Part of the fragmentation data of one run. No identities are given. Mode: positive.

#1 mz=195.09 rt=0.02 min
(88.8987, 28%)
(106.9840, 4%)
(109.8532, 2%)
(121.0565, 4%)
(125.0636, 2%)
(126.8604, 2%)
(132.9137, 30%)
(135.0902, 6%)
(135.8784, 3%)
(137.1035, 2%)
(137.8902, 100%)
(148.9404, 10%)
(151.0716, 10%)
(153.1060, 2%)
(159.0135, 2%)
(162.9170, 3%)
(166.8616, 6%)
(176.9307, 51%)
(177.9509, 9%)

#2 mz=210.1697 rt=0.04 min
(83.0368, 6%)
(100.0087, 3%)
(124.0667, 3%)
(125.9609, 29%)
(132.9143, 2%)
(136.9319, 3%)
(137.9243, 2%)
(142.0150, 3%)
(151.9257, 5%)
(155.9556, 3%)
(162.9959, 22%)
(166.1340, 18%)
(168.1986, 2%)
(169.9697, 88%)
(180.0017, 27%)
(183.9083, 15%)
(193.9156, 77%)
(194.9951, 100%)
(197.1208, 3%)

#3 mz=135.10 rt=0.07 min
(89.0000, 4%)
(89.8798, 59%)
(93.0493, 9%)
(102.9167, 5%)
(106.8489, 82%)
(116.8800, 100%)
(117.9475, 63%)

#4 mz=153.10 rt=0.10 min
(83.9824, 22%)
(93.0176, 8%)
(94.8977, 9%)
(96.8618, 3%)
(109.0524, 10%)
(110.8589, 6%)
(120.8655, 10%)
(124.9741, 14%)
(134.8559, 100%)

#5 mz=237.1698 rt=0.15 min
(71.9528, 8%)
(77.9948, 17%)
(88.9360, 12%)
(103.0380, 2%)
(121.0532, 5%)
(133.0039, 28%)
(134.9265, 2%)
(145.0889, 3%)
(146.8945, 3%)
(151.0287, 4%)
(154.0882, 3%)
(160.9487, 4%)
(164.9938, 2%)
(166.0387, 2%)
(171.0338, 13%)
(174.9024, 3%)
(177.0390, 9%)
(179.0679, 7%)
(182.0528, 100%)
(182.9828, 12%)
(192.2319, 3%)
(193.0290, 13%)
(195.1295, 31%)
(197.0182, 7%)
(204.1207, 4%)
(206.9342, 25%)
(210.8711, 2%)
(220.9639, 63%)
(222.1199, 7%)
(224.2394, 4%)

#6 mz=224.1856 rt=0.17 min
(91.0068, 3%)
(120.0219, 4%)
(141.9965, 15%)
(147.9463, 21%)
(162.8413, 3%)
(168.9937, 2%)
(169.9814, 100%)
(177.9412, 2%)
(180.0373, 5%)
(180.8703, 4%)
(183.9736, 73%)
(190.0811, 4%)
(193.8844, 9%)
(198.0759, 3%)
(207.8932, 25%)
(208.9799, 40%)

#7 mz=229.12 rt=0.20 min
(85.0107, 5%)
(97.1164, 2%)
(98.8827, 3%)
(105.0546, 4%)
(129.0717, 3%)
(145.0421, 11%)
(151.0609, 18%)
(153.0276, 3%)
(154.9520, 4%)
(158.9693, 3%)
(160.8636, 4%)
(163.1214, 3%)
(165.0338, 6%)
(170.9897, 6%)
(172.0383, 5%)
(183.1275, 15%)
(186.8744, 50%)
(195.9058, 5%)
(196.9218, 14%)
(198.0146, 7%)
(201.0262, 16%)
(211.0453, 100%)
(212.1959, 14%)

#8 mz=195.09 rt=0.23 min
(106.9746, 7%)
(132.8672, 43%)
(134.9902, 12%)
(136.0352, 6%)
(137.9372, 100%)
(138.9827, 2%)
(149.1500, 3%)
(151.0001, 14%)
(152.9790, 9%)
(162.9142, 8%)
(164.7976, 4%)
(167.0072, 6%)
(176.9221, 68%)
(177.9299, 4%)

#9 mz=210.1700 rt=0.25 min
(82.9739, 7%)
(126.0283, 28%)
(130.9891, 2%)
(136.9217, 2%)
(138.9241, 3%)
(141.8654, 2%)
(152.0125, 2%)
(163.0836, 22%)
(166.0033, 14%)
(167.9230, 4%)
(170.0376, 64%)
(176.8757, 5%)
(179.9763, 20%)
(184.0423, 11%)
(193.9951, 65%)
(194.9512, 100%)
(197.1578, 3%)

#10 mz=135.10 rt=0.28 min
(65.0355, 16%)
(72.9167, 6%)
(89.9555, 100%)
(93.0384, 37%)
(102.9627, 28%)
(106.8929, 68%)
(116.9240, 43%)

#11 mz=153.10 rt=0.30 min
(83.0452, 2%)
(83.8705, 15%)
(92.8968, 5%)
(94.9029, 5%)
(106.8694, 8%)
(108.9287, 4%)
(121.0170, 9%)
(124.9670, 20%)
(134.9092, 100%)
(135.9274, 53%)

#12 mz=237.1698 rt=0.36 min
(78.0091, 10%)
(82.9959, 3%)
(88.9728, 16%)
(91.0473, 3%)
(104.9151, 2%)
(126.8780, 2%)
(133.0049, 32%)
(160.9429, 3%)
(163.0058, 13%)
(164.9377, 3%)
(165.9058, 2%)
(168.0465, 5%)
(171.0646, 17%)
(176.9594, 6%)
(178.9456, 7%)
(181.9968, 100%)
(183.0971, 3%)
(185.0030, 2%)
(191.9926, 4%)
(193.0525, 6%)
(195.0264, 31%)
(196.0935, 4%)
(196.9505, 6%)
(203.0352, 4%)
(207.0547, 33%)
(220.9626, 64%)
(221.8863, 21%)
(224.1794, 3%)

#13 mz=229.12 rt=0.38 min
(83.1080, 4%)
(123.0305, 3%)
(128.9561, 3%)
(130.8790, 8%)
(134.9568, 4%)
(139.0657, 4%)
(144.9897, 12%)
(149.0329, 7%)
(150.9146, 20%)
(155.0108, 4%)
(158.9527, 3%)
(164.9539, 4%)
(169.0325, 10%)
(173.0145, 5%)
(182.9221, 5%)
(183.9582, 3%)
(184.9840, 8%)
(185.9726, 7%)
(186.9364, 100%)
(193.0938, 18%)
(196.8144, 9%)
(211.0217, 76%)
(212.0256, 20%)

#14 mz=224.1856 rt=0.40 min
(90.9834, 5%)
(126.9929, 3%)
(142.0851, 24%)
(144.1626, 5%)
(147.9669, 12%)
(156.0623, 3%)
(162.8332, 5%)
(168.0730, 4%)
(169.9453, 100%)
(179.9551, 6%)
(180.9355, 14%)
(182.8465, 3%)
(183.9763, 94%)
(191.0290, 2%)
(194.0066, 2%)
(195.9236, 3%)
(197.8900, 14%)
(207.9719, 36%)
(208.9933, 69%)

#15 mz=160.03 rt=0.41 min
(57.9167, 2%)
(62.0862, 8%)
(72.0057, 7%)
(72.9111, 12%)
(87.0413, 4%)
(88.1138, 13%)
(113.9310, 10%)
(114.9618, 40%)
(115.8369, 28%)
(117.9899, 9%)
(125.1599, 10%)
(128.0353, 9%)
(131.9544, 19%)
(141.9804, 100%)
(143.0108, 96%)

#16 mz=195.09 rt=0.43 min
(88.9453, 29%)
(106.8494, 5%)
(110.0298, 3%)
(120.9827, 3%)
(123.0985, 2%)
(132.9818, 34%)
(134.9644, 5%)
(135.9841, 3%)
(137.8996, 100%)
(139.0603, 3%)
(148.9908, 11%)
(151.0026, 10%)
(153.0202, 2%)
(162.8407, 7%)
(167.0089, 7%)
(176.9338, 63%)
(178.0337, 11%)

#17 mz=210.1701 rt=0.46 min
(83.0239, 3%)
(114.9019, 2%)
(124.0373, 5%)
(125.1072, 3%)
(126.0257, 32%)
(134.0665, 3%)
(137.0728, 3%)
(152.9564, 4%)
(163.0433, 22%)
(166.0813, 18%)
(167.0120, 3%)
(168.0766, 5%)
(169.9478, 94%)
(177.0123, 3%)
(180.0654, 26%)
(184.0981, 17%)
(193.9144, 100%)
(194.9405, 95%)

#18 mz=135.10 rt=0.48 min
(58.9969, 15%)
(64.9526, 7%)
(70.9167, 4%)
(72.8800, 7%)
(74.9167, 6%)
(80.8737, 8%)
(89.0299, 10%)
(93.0280, 15%)
(97.0000, 3%)
(106.9998, 100%)
(116.9771, 80%)
(120.9536, 8%)

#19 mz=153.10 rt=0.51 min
(81.0526, 2%)
(82.8828, 2%)
(84.0235, 18%)
(107.1417, 6%)
(120.8978, 18%)
(125.0102, 7%)
(134.9137, 100%)
(136.0499, 47%)

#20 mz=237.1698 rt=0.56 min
(71.9818, 16%)
(77.8801, 19%)
(88.9145, 16%)
(133.0372, 26%)
(139.1584, 10%)
(151.0468, 3%)
(159.0955, 4%)
(161.8324, 6%)
(166.1580, 2%)
(168.1277, 2%)
(170.9998, 13%)
(177.0179, 7%)
(178.9603, 8%)
(182.0771, 100%)
(183.0488, 6%)
(191.9157, 2%)
(192.8990, 11%)
(195.0925, 55%)
(195.9004, 6%)
(197.0653, 5%)
(203.0743, 5%)
(207.0400, 34%)
(211.0020, 6%)
(221.0304, 89%)
(221.9822, 12%)

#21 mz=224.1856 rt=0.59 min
(86.0703, 3%)
(124.9954, 4%)
(141.9299, 11%)
(147.8901, 8%)
(156.0379, 4%)
(161.9944, 5%)
(163.0605, 6%)
(166.0179, 5%)
(169.9510, 77%)
(179.8691, 4%)
(181.0629, 4%)
(183.9776, 100%)
(190.8171, 3%)
(194.0083, 8%)
(195.0373, 3%)
(198.1287, 5%)
(208.0230, 31%)
(209.0149, 30%)
(210.0591, 4%)

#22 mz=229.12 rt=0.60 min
(82.9081, 9%)
(103.1201, 4%)
(131.0841, 5%)
(137.0473, 2%)
(141.0280, 2%)
(148.9469, 3%)
(150.9655, 43%)
(155.1449, 14%)
(158.9958, 20%)
(167.0322, 4%)
(169.0742, 11%)
(170.9460, 5%)
(172.1673, 6%)
(172.9777, 12%)
(179.1237, 8%)
(181.0907, 12%)
(181.9143, 4%)
(184.8739, 3%)
(186.0287, 3%)
(186.9627, 100%)
(193.1180, 6%)
(198.2159, 8%)
(198.9092, 5%)
(199.9682, 3%)
(201.0767, 27%)
(211.0129, 100%)
(211.8996, 22%)
(214.8975, 6%)

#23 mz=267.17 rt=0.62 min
(98.8974, 20%)
(104.9525, 5%)
(123.1466, 5%)
(124.0368, 3%)
(133.0092, 8%)
(148.0245, 2%)
(154.8841, 37%)
(161.1137, 7%)
(163.0698, 6%)
(164.8853, 4%)
(174.9959, 2%)
(178.9531, 5%)
(181.9614, 7%)
(186.1203, 7%)
(188.2293, 6%)
(189.1962, 2%)
(190.0602, 4%)
(207.1590, 7%)
(208.2160, 2%)
(208.9234, 10%)
(210.9407, 100%)
(217.0747, 4%)
(218.7600, 4%)
(223.9472, 3%)
(225.0952, 39%)
(230.9692, 18%)
(234.9956, 29%)
(239.1015, 6%)
(249.0827, 67%)
(250.0250, 27%)

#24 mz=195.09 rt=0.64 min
(88.8757, 38%)
(107.0341, 4%)
(132.8652, 43%)
(135.0851, 8%)
(135.8597, 3%)
(137.9557, 100%)
(138.9568, 4%)
(148.8892, 9%)
(150.1031, 2%)
(151.0711, 11%)
(153.0663, 2%)
(162.8765, 4%)
(166.9252, 8%)
(176.9051, 42%)
(178.0088, 10%)

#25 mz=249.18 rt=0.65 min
(132.9279, 2%)
(137.1416, 3%)
(147.1085, 3%)
(151.0402, 3%)
(160.9265, 3%)
(171.1759, 2%)
(172.9731, 2%)
(175.0298, 2%)
(186.9088, 3%)
(189.0118, 12%)
(191.1253, 3%)
(193.0852, 5%)
(202.9826, 4%)
(205.0604, 4%)
(207.0279, 7%)
(216.1385, 4%)
(216.8177, 67%)
(220.9546, 3%)
(231.0034, 100%)
(234.9176, 3%)

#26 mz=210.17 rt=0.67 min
(83.0390, 5%)
(114.0464, 4%)
(124.0366, 3%)
(126.0292, 32%)
(150.0767, 2%)
(151.0915, 3%)
(152.1053, 6%)
(162.9749, 12%)
(166.0479, 12%)
(166.8556, 5%)
(167.9390, 10%)
(169.1061, 3%)
(169.9491, 62%)
(177.0804, 5%)
(179.9706, 18%)
(183.9454, 13%)
(193.9690, 60%)
(194.9732, 100%)

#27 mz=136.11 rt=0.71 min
(87.9847, 64%)
(93.0833, 6%)
(101.9798, 24%)
(103.0017, 69%)
(103.9143, 100%)
(120.9481, 14%)
(121.9368, 59%)

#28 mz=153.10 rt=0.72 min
(80.9654, 2%)
(84.0023, 18%)
(93.0936, 13%)
(95.0695, 15%)
(104.9550, 4%)
(107.0042, 8%)
(109.9824, 6%)
(120.8787, 67%)
(124.9935, 9%)
(125.9950, 4%)
(134.9536, 100%)
(135.8988, 44%)

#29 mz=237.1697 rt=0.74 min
(71.9661, 3%)
(77.9964, 7%)
(82.9432, 12%)
(88.9608, 7%)
(133.0133, 5%)
(151.0019, 6%)
(156.9456, 4%)
(161.0230, 5%)
(164.9713, 5%)
(166.1362, 2%)
(169.0518, 3%)
(170.9164, 18%)
(175.1310, 7%)
(177.0844, 8%)
(179.1088, 4%)
(181.0511, 6%)
(182.0606, 92%)
(192.1052, 3%)
(192.9035, 27%)
(194.8366, 100%)
(196.0445, 7%)
(197.0718, 3%)
(203.0936, 2%)
(206.8101, 56%)
(211.0847, 3%)
(220.9832, 51%)
(221.7933, 21%)
(224.7884, 2%)

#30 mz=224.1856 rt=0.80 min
(80.9421, 2%)
(98.0180, 4%)
(113.9769, 4%)
(124.0893, 3%)
(125.9553, 2%)
(127.0187, 7%)
(135.8742, 3%)
(140.0547, 9%)
(141.9441, 8%)
(147.9998, 12%)
(149.8561, 2%)
(152.0286, 4%)
(157.9892, 13%)
(165.9934, 11%)
(167.9222, 3%)
(169.9634, 52%)
(179.8111, 8%)
(180.8569, 35%)
(181.8108, 100%)
(182.9162, 6%)
(183.9500, 44%)
(193.9042, 9%)
(198.0242, 5%)
(207.9931, 43%)
(209.1242, 22%)

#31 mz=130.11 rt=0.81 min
(59.9233, 29%)
(87.9972, 18%)
(99.9625, 6%)
(112.0327, 47%)
(113.0145, 100%)

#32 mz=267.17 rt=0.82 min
(85.0383, 3%)
(98.9105, 20%)
(102.0329, 2%)
(123.9044, 14%)
(144.8982, 2%)
(145.8981, 20%)
(152.8291, 15%)
(162.1746, 30%)
(164.0492, 4%)
(167.1878, 6%)
(168.8578, 4%)
(172.8699, 4%)
(176.0956, 5%)
(190.9393, 3%)
(192.9177, 4%)
(193.9057, 7%)
(195.0333, 2%)
(201.9328, 6%)
(205.1129, 4%)
(206.8635, 15%)
(208.7941, 51%)
(211.0207, 66%)
(220.9528, 60%)
(221.7827, 2%)
(223.0519, 8%)
(228.9274, 7%)
(231.0061, 21%)
(234.8032, 73%)
(237.1099, 7%)
(237.9984, 4%)
(238.9600, 4%)
(248.0284, 3%)
(249.0614, 95%)
(249.7716, 100%)
(250.2789, 3%)
(251.9184, 14%)

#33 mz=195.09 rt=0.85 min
(88.9536, 20%)
(106.9906, 4%)
(110.9976, 2%)
(113.0015, 5%)
(125.1520, 3%)
(127.0175, 32%)
(132.0280, 2%)
(132.9444, 20%)
(134.8860, 3%)
(137.9040, 100%)
(148.9760, 8%)
(150.0622, 3%)
(151.0977, 11%)
(158.9201, 3%)
(162.7956, 69%)
(165.0315, 3%)
(166.9712, 6%)
(176.9862, 51%)
(180.0863, 2%)

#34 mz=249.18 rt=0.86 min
(111.1076, 3%)
(137.1301, 2%)
(149.0219, 3%)
(161.1111, 3%)
(164.9344, 3%)
(180.8087, 2%)
(188.1828, 3%)
(189.0308, 5%)
(191.0225, 4%)
(192.9774, 4%)
(202.8943, 8%)
(204.8601, 13%)
(207.0752, 6%)
(210.8116, 4%)
(212.9899, 4%)
(216.0975, 4%)
(216.8748, 85%)
(220.0174, 54%)
(230.9951, 100%)
(231.8729, 24%)
(234.7938, 11%)

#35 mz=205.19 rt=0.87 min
(71.9442, 6%)
(88.0004, 3%)
(99.9958, 2%)
(115.9174, 100%)
(121.0046, 2%)
(122.0215, 2%)
(125.0592, 5%)
(130.9055, 2%)
(132.9036, 3%)
(136.9417, 4%)
(143.0010, 3%)
(145.0182, 4%)
(146.0207, 12%)
(147.9506, 9%)
(149.0862, 7%)
(150.8987, 3%)
(159.0586, 15%)
(161.0560, 3%)
(161.8785, 7%)
(163.0049, 4%)
(166.9044, 45%)
(168.9104, 6%)
(172.8874, 13%)
(174.1014, 5%)
(176.9608, 11%)
(187.0345, 49%)
(187.8678, 29%)
(190.1263, 17%)

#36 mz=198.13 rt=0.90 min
(81.9088, 32%)
(82.8966, 5%)
(83.9073, 3%)
(84.9048, 33%)
(86.0855, 6%)
(100.9700, 3%)
(112.9572, 14%)
(113.8901, 25%)
(116.0475, 3%)
(121.9522, 2%)
(123.0642, 7%)
(123.9413, 14%)
(124.9764, 6%)
(126.0170, 7%)
(126.8454, 4%)
(127.9309, 100%)
(129.1153, 3%)
(130.0245, 7%)
(137.9303, 4%)
(140.0542, 12%)
(141.9975, 3%)
(149.8869, 3%)
(150.9617, 3%)
(152.0193, 6%)
(154.0377, 9%)
(155.0356, 32%)
(156.0164, 4%)
(162.0081, 4%)
(163.1412, 3%)
(165.8233, 23%)
(169.9785, 10%)
(179.9057, 82%)
(180.8389, 60%)

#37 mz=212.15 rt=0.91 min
(70.9632, 7%)
(79.9646, 2%)
(107.9432, 7%)
(113.9077, 3%)
(122.9689, 7%)
(124.0645, 3%)
(125.9801, 13%)
(128.0366, 2%)
(137.9843, 6%)
(140.0559, 3%)
(141.0031, 5%)
(141.9284, 17%)
(143.0649, 2%)
(143.9596, 2%)
(152.0312, 5%)
(162.9499, 7%)
(165.9375, 31%)
(166.9304, 4%)
(167.9819, 6%)
(168.9234, 7%)
(169.9029, 100%)
(175.9990, 3%)
(177.0441, 3%)
(179.9425, 17%)
(181.1573, 4%)
(183.8370, 8%)
(194.0042, 98%)
(194.9541, 47%)
(196.9171, 3%)
(202.8733, 2%)

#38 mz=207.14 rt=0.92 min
(71.9940, 12%)
(73.0408, 5%)
(87.0122, 11%)
(88.0182, 7%)
(88.9973, 11%)
(101.9654, 20%)
(111.9552, 4%)
(120.0340, 18%)
(120.9711, 4%)
(123.9329, 3%)
(126.9928, 11%)
(128.9646, 5%)
(131.8885, 2%)
(132.9034, 13%)
(134.0962, 14%)
(135.0009, 14%)
(135.9470, 4%)
(139.0992, 3%)
(142.9762, 4%)
(144.9769, 7%)
(146.0185, 20%)
(147.0079, 3%)
(147.8311, 92%)
(149.0593, 2%)
(149.9913, 12%)
(150.9151, 21%)
(161.9000, 6%)
(163.0868, 4%)
(164.8758, 8%)
(170.9748, 68%)
(175.0005, 8%)
(177.8985, 4%)
(179.0569, 6%)
(188.9795, 100%)
(189.9227, 11%)
(192.0334, 5%)

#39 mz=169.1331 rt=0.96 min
(57.9323, 3%)
(82.9756, 5%)
(85.0818, 2%)
(88.9004, 100%)
(99.9277, 13%)
(108.9622, 7%)
(111.0518, 6%)
(111.9941, 2%)
(114.9375, 2%)
(126.8970, 14%)
(134.8739, 3%)
(138.8767, 10%)
(140.0715, 8%)
(140.9468, 7%)
(142.8855, 3%)
(152.8779, 61%)
(153.8831, 19%)

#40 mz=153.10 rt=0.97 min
(60.0000, 5%)
(70.0833, 4%)
(70.9167, 5%)
(71.8845, 9%)
(80.0450, 16%)
(80.9535, 30%)
(82.0424, 14%)
(83.9562, 100%)
(89.0344, 8%)
(93.1140, 14%)
(96.0000, 4%)
(105.0449, 10%)
(107.0279, 11%)
(108.0427, 7%)
(109.0481, 87%)
(110.0050, 40%)
(124.1451, 12%)
(124.9748, 50%)
(125.9167, 7%)
(134.9863, 86%)
(136.0541, 61%)
(137.0881, 23%)

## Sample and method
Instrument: LTQ Orbitrap XL
Study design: Non-target screening of polar organic contaminants in Swiss wastewater effluent using high resolution MS/MS.
Preparation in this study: LC-HRMS/MS on LTQ Orbitrap XL, positive electrospray ionization mode.
Material: wastewater effluent
Method: positive mode, LTQ Orbitrap XL
Data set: Characterising Swiss Wastewater with HR-MS/MS 2014
Repository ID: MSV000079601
